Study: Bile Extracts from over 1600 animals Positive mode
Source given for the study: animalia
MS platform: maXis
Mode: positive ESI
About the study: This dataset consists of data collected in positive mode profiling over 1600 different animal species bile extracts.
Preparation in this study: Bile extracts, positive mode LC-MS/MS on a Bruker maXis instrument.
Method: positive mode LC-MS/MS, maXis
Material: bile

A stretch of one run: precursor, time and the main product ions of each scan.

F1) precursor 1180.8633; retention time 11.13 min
780.5474(100)
781.5555(41)
806.5675(21)
184.0729(21)
830.5334(20)
754.5222(19)
830.5742(13)
782.5501(12)
831.5589(10)
721.4645(10)
807.5715(9)
804.5474(8)
804.4902(7)
755.5029(7)
818.5771(7)
754.4739(7)
758.5905(6)
807.5379(5)
819.5847(5)
828.5731(5)
782.4382(5)
722.4404(5)
780.3062(5)
806.4821(4)
647.4949(4)
780.3989(4)
695.4523(4)
695.4080(4)
146.9757(4)
745.4362(4)
772.4905(3)
781.3568(3)
796.5914(3)
146.9956(3)
809.6066(3)
597.4738(3)

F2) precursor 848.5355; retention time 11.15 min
780.5541(100)
597.4830(58)
146.9809(52)
721.4813(52)
781.5506(47)
598.4869(29)
575.4991(28)
722.4783(26)
184.0724(13)
782.5497(11)
722.4291(10)
576.4965(10)
465.2412(8)
298.1567(7)
723.4677(6)
147.9892(5)
723.4332(4)
661.5023(4)
599.4715(4)
721.3778(4)
164.9922(4)
721.2695(3)
465.2026(3)
597.3020(3)
779.5115(3)

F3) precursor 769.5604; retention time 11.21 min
184.0724(100)
146.9811(11)
758.5627(10)
597.4827(9)
721.4705(6)
185.0749(6)
759.5586(5)
722.4734(4)
598.4891(3)

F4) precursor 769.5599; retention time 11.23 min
184.0717(100)
146.9809(12)
758.5716(10)
597.4819(8)
721.4793(7)
759.5728(7)
185.0780(6)
758.5107(5)

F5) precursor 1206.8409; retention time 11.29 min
780.5472(100)
781.5458(49)
806.5681(39)
804.5770(14)
807.5743(12)
848.5175(12)
721.4756(11)
782.5661(10)
782.5153(9)
597.5033(8)
747.4341(8)
747.5234(8)
857.5681(8)
780.3707(7)
830.5201(7)
808.5639(6)
754.5352(6)
809.5349(5)
780.4260(5)
856.5727(5)
184.0679(5)
818.4418(5)

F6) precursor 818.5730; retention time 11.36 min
146.9811(100)
184.0742(67)
635.5015(64)
759.4951(39)
818.5757(29)
760.5090(26)
636.5027(23)
760.4708(17)
759.4429(16)
185.0840(11)
571.4858(10)
637.5247(10)
327.2842(9)
695.4645(9)
455.2573(9)
637.4335(9)
613.5034(8)
614.5601(8)
614.5049(8)
761.5237(7)
759.3896(6)
635.3102(6)
636.7081(6)
673.5110(6)
754.5349(5)
571.4545(5)
325.1540(5)
148.0116(5)
492.3486(5)
253.2583(5)
95.0892(5)
613.3991(5)
761.4554(4)
638.5038(4)
798.5172(4)

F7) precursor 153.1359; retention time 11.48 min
153.1383(100)
125.1094(13)

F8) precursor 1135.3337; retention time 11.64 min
184.0725(100)
780.5540(26)
758.5537(11)
755.5396(10)
781.5507(9)
759.5767(9)
754.5270(8)
185.0767(8)
721.4818(8)
732.5469(6)
146.9829(6)
721.4507(5)
733.5451(5)
695.4622(4)
597.4462(4)
728.5470(3)
756.5570(3)
760.5735(3)
146.9613(3)

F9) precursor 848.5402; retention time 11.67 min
780.5458(100)
146.9824(80)
597.4865(70)
781.5556(58)
721.4777(53)
722.4807(40)
598.4893(29)
575.5075(28)
184.0750(16)
782.5552(15)
780.3989(8)
298.1379(7)
576.5150(7)
575.4141(7)
597.3868(6)
263.2418(6)
441.2279(6)
597.3187(5)
465.2548(5)
599.4993(5)
781.3381(5)
239.2366(4)
662.5345(4)
640.5453(4)
783.5588(4)
651.0009(4)
145.0978(4)
666.5840(3)
705.6578(3)
597.7841(3)
201.1626(3)
722.3215(3)
720.4752(3)
164.9855(3)

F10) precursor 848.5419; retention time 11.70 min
780.5510(100)
146.9818(76)
721.4748(44)
597.4867(36)
781.5479(36)
722.4861(23)
598.4857(16)
575.5012(14)
184.0757(11)
576.5039(9)
465.2394(8)
782.5548(7)
780.4008(6)
164.9962(5)
723.5015(5)
239.2350(4)
478.3331(4)
723.4660(4)
721.1617(4)
298.1693(3)
599.4947(3)
721.3209(3)
575.4178(3)
845.5541(3)

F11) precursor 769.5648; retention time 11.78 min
184.0729(100)
758.5707(10)
146.9831(8)
721.4777(5)
759.5818(4)
709.4663(4)
185.0761(4)
597.4807(3)

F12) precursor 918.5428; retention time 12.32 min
782.5645(100)
146.9807(70)
780.5474(51)
783.5747(48)
723.4949(43)
599.4948(38)
724.4934(24)
721.4805(22)
781.5530(21)
577.5173(21)
597.4781(20)
784.5739(13)
600.5038(9)
722.4780(9)
723.4141(9)
598.4849(8)
226.9507(8)
575.4983(6)
725.4766(5)
578.5193(5)
780.4327(4)
184.0714(4)
324.9984(4)
164.9945(4)
723.3507(4)
724.3758(3)

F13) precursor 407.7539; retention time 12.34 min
355.1895(100)
335.1628(74)
163.0152(49)
184.0738(38)
353.1755(31)
333.1519(26)
337.1799(21)
356.1976(20)
124.9996(18)
336.1725(16)
189.0011(15)
354.1830(14)
334.1686(13)
256.0011(11)
255.0677(11)
203.0152(10)
174.9889(10)
181.0235(10)
257.0779(9)
327.1641(8)
351.1605(8)
241.0575(8)
331.1308(8)
185.0126(8)
347.1870(8)
199.0256(7)
357.1868(7)
176.9884(7)
329.1720(7)
330.0360(7)
227.0347(7)
191.0013(7)
225.0420(6)
352.1677(6)
283.1078(6)
338.1761(6)

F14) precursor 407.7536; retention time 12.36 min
355.1906(100)
335.1639(83)
163.0146(67)
184.0724(43)
353.1749(35)
124.9999(33)
333.1520(28)
337.1735(26)
354.1930(25)
356.1986(24)
336.1707(23)
189.0057(22)
203.0211(18)
181.0245(17)
334.1619(14)
185.0080(13)
256.0023(12)
191.0008(12)
331.1359(11)
255.0688(10)
174.9874(10)
351.1685(10)
352.1769(9)
225.0414(8)
241.0541(8)
205.0206(8)
338.1750(8)
187.0029(7)
347.1856(7)
184.9860(7)
327.1613(7)
283.2653(7)
283.1084(7)
130.9992(7)
240.0956(6)
170.9985(6)

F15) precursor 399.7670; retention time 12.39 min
339.2184(100)
337.2038(57)
357.2282(34)
331.2142(24)
163.0145(20)
338.2079(17)
340.2275(16)
321.2086(14)
319.1907(14)
184.0720(9)
313.2011(8)
355.2160(8)
125.0001(8)
181.0223(6)
358.2336(6)
216.9752(6)
311.1878(4)
320.1897(4)
332.2146(4)
341.2042(3)
335.1934(3)

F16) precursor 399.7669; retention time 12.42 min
339.2181(100)
337.2028(73)
357.2276(33)
331.2126(30)
163.0158(28)
340.2181(19)
338.2040(17)
319.1967(16)
125.0006(13)
313.2000(12)
184.0721(11)
321.2078(10)
355.2106(10)
358.2328(7)
332.2159(7)
341.1921(6)
216.9769(6)
181.0251(5)
320.1958(4)
322.2128(4)
311.1879(3)
341.2245(3)
115.9612(3)
335.1818(3)

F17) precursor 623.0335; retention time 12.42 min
540.0079(100)
623.0311(79)
558.0175(33)
477.9853(31)
393.9687(19)
475.9886(18)
331.9486(16)
455.9830(15)
415.9716(12)
413.9767(10)
541.0081(9)
539.9073(7)
333.9457(7)
289.9418(6)
353.9560(6)
125.9924(6)
457.9840(5)
351.9664(5)
349.9671(5)
395.9637(5)
478.9748(4)
287.9514(4)
274.9366(4)
308.9354(4)
269.9321(4)
494.0037(4)
309.9455(4)
290.9304(4)
353.9314(4)
455.9317(3)
184.0718(3)
311.9478(3)
247.9351(3)
477.0003(3)
267.9390(3)
371.9608(3)

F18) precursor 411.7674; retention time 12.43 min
337.2065(100)
339.2210(89)
163.0165(77)
343.1949(64)
363.2208(60)
345.2051(56)
125.0006(49)
184.0716(45)
357.2324(45)
335.1666(38)
181.0255(29)
317.1769(27)
321.2221(26)
325.1991(24)
359.2516(23)
340.2169(22)
331.2060(21)
189.0061(21)
338.2023(18)
182.0270(18)
355.2148(16)
319.1880(16)
346.2268(16)
191.0031(16)
361.1861(15)
327.1698(15)
236.2392(14)
201.0083(13)
239.2283(13)
357.1618(13)
187.0086(13)
258.0438(13)
323.2313(13)
344.1977(13)
176.9781(12)
341.1874(12)

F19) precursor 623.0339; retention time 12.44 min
540.0092(100)
623.0334(90)
477.9875(37)
558.0181(32)
393.9684(30)
475.9961(29)
455.9859(17)
331.9549(11)
541.0025(11)
413.9737(10)
415.9698(9)
351.9630(9)
353.9577(7)
477.9216(7)
478.9850(7)
457.9818(7)
309.9520(7)
289.9419(6)
184.0716(6)
559.0240(6)
329.9591(6)
291.9375(5)
333.9412(5)
395.9727(5)
391.9711(4)
290.9298(4)
349.9562(4)
373.9616(4)
245.9347(4)
287.9539(4)
274.9291(4)
539.8661(3)
411.9833(3)
269.9428(3)
416.9576(3)
125.9916(3)

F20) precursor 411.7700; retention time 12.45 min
345.2107(100)
337.1988(98)
343.1955(89)
339.2193(76)
163.0158(69)
363.2130(49)
184.0742(45)
317.1780(42)
335.1787(36)
357.2148(36)
361.2091(36)
124.9982(34)
338.2090(32)
181.0248(29)
359.2403(20)
325.2045(18)
320.1947(18)
331.1976(18)
198.9706(18)
339.1633(17)
355.2029(17)
344.1904(16)
321.2156(16)
319.1755(16)
313.2025(15)
340.2318(15)
216.9758(14)
359.2663(14)
362.2098(13)
346.2173(13)
364.2225(12)
264.0466(11)
322.2161(11)
358.2430(11)
329.1987(11)
334.2474(11)

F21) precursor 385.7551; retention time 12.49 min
311.1901(100)
329.1988(59)
331.2154(38)
163.0163(29)
293.1761(21)
330.1985(18)
184.0693(14)
313.2029(12)
124.9937(12)
312.1788(10)
332.2146(9)
311.1375(9)
329.1377(9)
216.9792(7)
354.2345(7)
138.1027(7)
224.9311(6)
339.2238(6)
218.8790(6)
314.1967(6)
250.9258(6)
356.8781(5)

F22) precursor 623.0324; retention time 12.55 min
540.0070(100)
623.0325(84)
477.9896(39)
558.0177(30)
455.9885(24)
393.9715(23)
475.9958(22)
413.9768(20)
331.9540(14)
415.9721(12)
541.0076(10)
351.9594(10)
289.9427(8)
395.9679(6)
353.9533(5)
269.9362(5)
457.9847(5)
333.9496(4)
559.0228(4)
290.9280(4)
291.9341(4)
309.9487(4)
373.9649(4)
125.9909(4)
248.9807(4)
416.9543(4)
311.9462(4)
329.9611(4)
267.9417(4)
478.9970(4)
274.9311(4)
287.9523(3)
247.9336(3)
393.8948(3)

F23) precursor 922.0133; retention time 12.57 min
922.0209(100)
301.1413(13)
301.1047(4)
621.9876(3)
282.0004(3)
622.0396(3)
302.1426(3)
502.3134(3)
104.1070(2)
785.5885(2)
478.3125(2)
504.3473(2)
135.9601(2)
97.0925(2)
789.9219(2)
372.0174(2)
645.3740(2)
316.8795(2)
367.2054(2)
577.4765(2)
136.9733(2)
232.8755(2)
487.2252(2)
677.9666(2)
803.8956(2)
830.8637(2)

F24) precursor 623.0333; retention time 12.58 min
540.0057(100)
623.0325(97)
477.9917(40)
558.0197(36)
393.9706(27)
475.9933(24)
455.9882(24)
413.9747(18)
541.0065(17)
415.9727(15)
331.9528(14)
457.9807(8)
351.9594(7)
289.9396(6)
353.9597(6)
287.9463(5)
290.9275(5)
373.9642(5)
125.9914(5)
291.9399(5)
559.0220(5)
478.9880(4)
269.9386(4)
395.9634(4)
309.9490(4)
354.9362(4)
247.9312(4)
333.9515(4)
329.9512(4)
557.9395(4)
416.9691(4)
411.9756(4)
352.9399(4)
274.9328(4)
245.9377(4)
292.9239(4)

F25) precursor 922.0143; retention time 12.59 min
922.0104(100)
301.1381(16)
790.0035(4)
622.0345(4)
504.3124(4)
184.0760(3)
677.9669(3)
597.4847(3)
789.9473(3)
577.5285(3)
916.6614(3)
606.3472(3)
184.0616(3)
259.9423(2)
765.0947(2)
870.1487(2)
286.8838(2)

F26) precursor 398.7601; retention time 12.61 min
337.2025(100)
133.9703(68)
339.2206(48)
115.9611(37)
151.9813(28)
357.2248(20)
331.2177(20)
319.1945(20)
338.2069(20)
163.0154(17)
125.0020(16)
131.9745(12)
184.0753(11)
355.2122(11)
313.2104(10)
340.2231(9)
373.9586(9)
332.2191(8)
149.9856(7)
331.9491(6)
335.1819(6)
311.9484(6)
167.0178(6)
181.0208(6)
295.1944(6)
317.1808(5)
152.9744(5)
134.9687(5)
313.1787(5)
333.9304(5)
321.2087(5)
160.9842(4)
115.9326(4)

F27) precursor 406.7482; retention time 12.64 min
335.1654(100)
355.1933(75)
163.0155(54)
353.1801(35)
333.1589(30)
125.0016(29)
337.1710(26)
336.1690(22)
181.0252(18)
184.0739(18)
331.1384(17)
327.1569(14)
351.1624(14)
356.2008(14)
334.1436(14)
330.0345(10)
329.1870(10)
240.1019(9)
243.0692(8)
283.1161(8)
226.8911(8)
338.1792(8)
354.1682(8)
162.9798(8)
255.0683(8)
189.0082(7)
243.0452(6)
281.1021(6)
146.9705(6)
159.0105(6)
355.1235(6)
265.2670(6)
348.1956(6)
150.9769(5)
215.0501(5)
337.1319(5)

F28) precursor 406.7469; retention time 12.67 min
335.1607(100)
355.1897(81)
353.1743(43)
333.1414(43)
336.1698(36)
351.1634(27)
163.0168(25)
339.2204(23)
184.0705(21)
163.0017(19)
255.0757(17)
335.1039(15)
337.1982(14)
269.0838(14)
354.1658(14)
124.9985(14)
164.9885(14)
325.1244(13)
181.0293(13)
331.1281(13)
329.1666(11)
331.8913(11)
347.1771(11)
256.0116(11)
239.2314(11)
334.1619(10)
282.8871(9)
308.8144(9)
201.0247(9)
356.2061(9)
311.1888(8)
326.1551(8)
376.1962(8)
147.0365(8)
317.0514(8)
356.1755(8)

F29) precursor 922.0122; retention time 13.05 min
922.0160(100)
301.1348(4)
789.9813(4)
677.9753(2)
302.1448(2)
622.0295(2)
453.9462(1)
789.8727(1)
643.9917(1)
135.0089(1)
545.9434(1)
299.0964(1)

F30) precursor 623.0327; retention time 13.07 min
540.0063(100)
623.0320(89)
477.9894(42)
558.0167(33)
393.9713(25)
475.9922(23)
455.9880(21)
415.9713(16)
413.9748(15)
331.9529(13)
541.0078(11)
351.9623(8)
289.9431(8)
353.9571(6)
290.9276(6)
457.9839(6)
478.9905(6)
204.9728(5)
291.9408(5)
333.9521(4)
373.9636(4)
269.9371(4)
559.0223(4)
287.9486(4)
329.9595(4)
411.9785(4)
395.9696(4)
416.9557(4)
391.9766(3)
456.9911(3)
